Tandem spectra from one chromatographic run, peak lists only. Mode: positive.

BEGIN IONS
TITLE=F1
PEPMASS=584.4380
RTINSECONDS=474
129.1014 100
186.1227 68
187.1274 14
253.1327 34
268.2236 13
297.1205 17
317.2142 22
471.3647 17
558.0160 19
584.4349 32
END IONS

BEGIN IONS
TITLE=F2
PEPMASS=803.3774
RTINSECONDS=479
110.0701 34
120.0794 35
129.1009 100
130.0655 19
136.0746 33
159.0896 47
173.1276 21
183.1134 21
563.2673 26
803.3730 71
END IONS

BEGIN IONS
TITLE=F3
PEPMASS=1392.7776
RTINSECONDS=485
120.0801 43
126.0540 27
127.0376 32
136.0750 26
138.0544 100
168.0641 69
186.0741 38
204.0838 75
366.1394 33
1349.4008 22
END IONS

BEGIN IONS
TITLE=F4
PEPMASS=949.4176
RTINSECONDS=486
120.0788 100
129.1013 50
136.0735 29
159.0888 35
173.1270 18
183.1458 20
186.1201 19
213.0854 27
302.1621 17
477.2682 19
END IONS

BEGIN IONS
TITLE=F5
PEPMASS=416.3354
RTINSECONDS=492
119.0818 14
133.0629 18
144.1037 12
145.0479 26
149.0278 12
209.1162 12
219.2086 16
237.2211 18
398.1161 15
416.3376 100
END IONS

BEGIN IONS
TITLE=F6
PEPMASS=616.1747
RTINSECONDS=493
105.0655 4
139.1122 4
305.9760 5
498.1515 5
555.1616 6
557.1617 47
558.0224 4
558.1659 23
614.1862 5
616.1757 100
END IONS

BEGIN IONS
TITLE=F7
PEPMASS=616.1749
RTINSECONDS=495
247.9387 5
498.1513 5
517.2350 4
543.1495 5
556.1705 6
557.1626 51
558.1639 15
559.1646 4
614.1789 8
616.1758 100
END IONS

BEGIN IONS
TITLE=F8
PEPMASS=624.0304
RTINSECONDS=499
393.9686 4
455.9864 4
475.9925 4
477.9882 5
540.0037 13
541.0062 2
558.0149 4
622.0288 100
624.0318 4
END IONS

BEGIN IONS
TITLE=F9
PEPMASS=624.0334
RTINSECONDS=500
393.9693 4
413.9755 2
415.9752 2
455.9850 3
475.9919 3
477.9885 6
540.0054 13
558.0153 4
622.0283 100
624.0342 3
END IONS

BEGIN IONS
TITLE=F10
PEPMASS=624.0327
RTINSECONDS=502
331.9522 2
393.9681 4
415.9696 2
455.9843 2
475.9913 3
477.9874 7
540.0052 14
558.0157 5
622.0287 100
624.0326 3
END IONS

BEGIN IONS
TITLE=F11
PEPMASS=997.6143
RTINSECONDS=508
104.1048 17
120.0776 6
129.1002 4
184.0705 29
502.3187 7
520.3322 100
521.3340 32
522.3381 8
542.3120 8
543.3138 4
END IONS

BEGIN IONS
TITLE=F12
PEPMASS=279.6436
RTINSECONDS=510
104.1048 47
112.9897 47
124.9976 28
135.9210 20
136.9293 41
162.9438 64
180.9538 24
184.0705 100
192.9533 21
210.9642 33
END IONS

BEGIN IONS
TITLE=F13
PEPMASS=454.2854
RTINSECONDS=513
103.0725 6
109.0988 6
123.1164 3
137.1271 3
198.0476 3
239.2315 3
257.2418 11
282.2766 6
313.2681 100
314.2710 21
END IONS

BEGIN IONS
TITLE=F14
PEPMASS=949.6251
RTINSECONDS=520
104.1059 10
184.0726 24
478.3272 5
496.3396 100
497.3414 22
498.3451 5
END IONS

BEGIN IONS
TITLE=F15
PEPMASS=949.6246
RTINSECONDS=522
104.1064 11
129.1009 2
184.0718 24
313.2710 3
478.3275 6
479.3279 2
496.3387 100
497.3410 28
498.3416 6
END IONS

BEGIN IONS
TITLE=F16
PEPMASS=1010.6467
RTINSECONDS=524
104.1064 32
129.1008 4
184.0728 5
459.2470 34
460.2499 9
496.3396 8
497.3427 3
510.3512 3
518.3207 100
519.3234 17
END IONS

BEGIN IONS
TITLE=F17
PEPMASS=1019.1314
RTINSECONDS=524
104.1059 52
184.0721 47
459.2475 11
460.2494 14
496.3380 100
497.3417 30
518.3207 44
519.3226 31
520.3298 27
1014.6714 8
END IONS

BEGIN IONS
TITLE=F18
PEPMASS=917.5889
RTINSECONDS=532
266.2808 26
284.2891 14
339.2858 92
340.2885 27
419.2495 14
438.2933 73
439.2965 13
462.2924 24
480.3035 100
481.3056 31
END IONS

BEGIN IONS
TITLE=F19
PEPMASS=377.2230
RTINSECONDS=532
107.0842 7
124.9981 21
132.0110 10
134.0238 9
184.0695 100
185.0781 7
198.1462 7
212.1106 8
254.1708 10
317.1759 12
END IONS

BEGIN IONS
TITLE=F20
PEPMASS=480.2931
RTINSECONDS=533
121.0966 2
135.1122 3
155.0044 5
184.0667 2
216.0546 3
265.2426 5
308.2837 18
309.2856 4
339.2773 100
340.2802 21
END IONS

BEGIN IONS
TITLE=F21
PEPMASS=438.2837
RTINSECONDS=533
155.0043 7
266.2749 100
267.2775 22
284.2844 24
285.2874 5
364.2474 6
420.2718 5
438.2822 7
END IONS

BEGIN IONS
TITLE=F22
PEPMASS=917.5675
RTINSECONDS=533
216.0547 13
266.2743 16
339.2772 94
340.2778 21
419.2419 13
438.2810 74
439.2841 15
462.2806 25
480.2909 100
481.2944 24
END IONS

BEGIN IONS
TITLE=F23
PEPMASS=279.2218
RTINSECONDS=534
91.0505 32
95.0822 26
118.9164 40
123.1098 31
131.0802 31
136.9250 100
154.9344 67
172.9461 28
173.1254 27
184.0681 24
END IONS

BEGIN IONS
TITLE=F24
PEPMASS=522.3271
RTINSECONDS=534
104.1009 17
124.9921 6
184.0632 100
185.0651 5
258.0948 3
339.2693 3
504.3151 4
522.3264 18
END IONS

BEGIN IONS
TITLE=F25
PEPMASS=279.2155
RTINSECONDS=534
95.0801 26
104.1025 32
107.0799 26
109.0954 30
118.9133 46
136.9219 100
154.9322 25
162.9367 26
184.0632 62
192.9460 38
END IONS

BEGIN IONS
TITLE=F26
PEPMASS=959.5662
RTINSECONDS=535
104.1007 12
184.0620 29
339.2694 20
340.2728 5
462.2739 6
480.2809 20
504.3145 6
522.3257 100
523.3276 26
524.3306 6
END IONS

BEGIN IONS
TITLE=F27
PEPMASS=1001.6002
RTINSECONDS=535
104.1006 11
184.0620 29
258.0944 2
480.3158 4
504.3156 6
505.3224 2
522.3253 100
523.3290 27
524.3299 6
END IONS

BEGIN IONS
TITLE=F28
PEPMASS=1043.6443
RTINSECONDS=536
104.1004 12
184.0622 24
185.0654 2
504.3149 5
522.3253 100
523.3286 25
524.3306 4
1043.6439 11
END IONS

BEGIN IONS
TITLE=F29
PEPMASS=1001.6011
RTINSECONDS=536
104.1004 11
184.0618 24
480.3159 6
481.3140 3
504.3145 5
505.3179 2
522.3248 100
523.3278 31
524.3303 8
END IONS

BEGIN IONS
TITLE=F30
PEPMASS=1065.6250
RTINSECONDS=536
104.1004 36
184.0620 6
485.2351 40
486.2377 14
522.3234 13
523.3268 5
544.3053 100
545.3069 38
546.3156 10
1065.6260 19
END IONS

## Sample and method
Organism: Homo sapiens
Acquired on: maXis
Preparation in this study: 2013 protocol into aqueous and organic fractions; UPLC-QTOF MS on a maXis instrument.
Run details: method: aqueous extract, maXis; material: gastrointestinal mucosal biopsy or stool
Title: Human dataset
Accession: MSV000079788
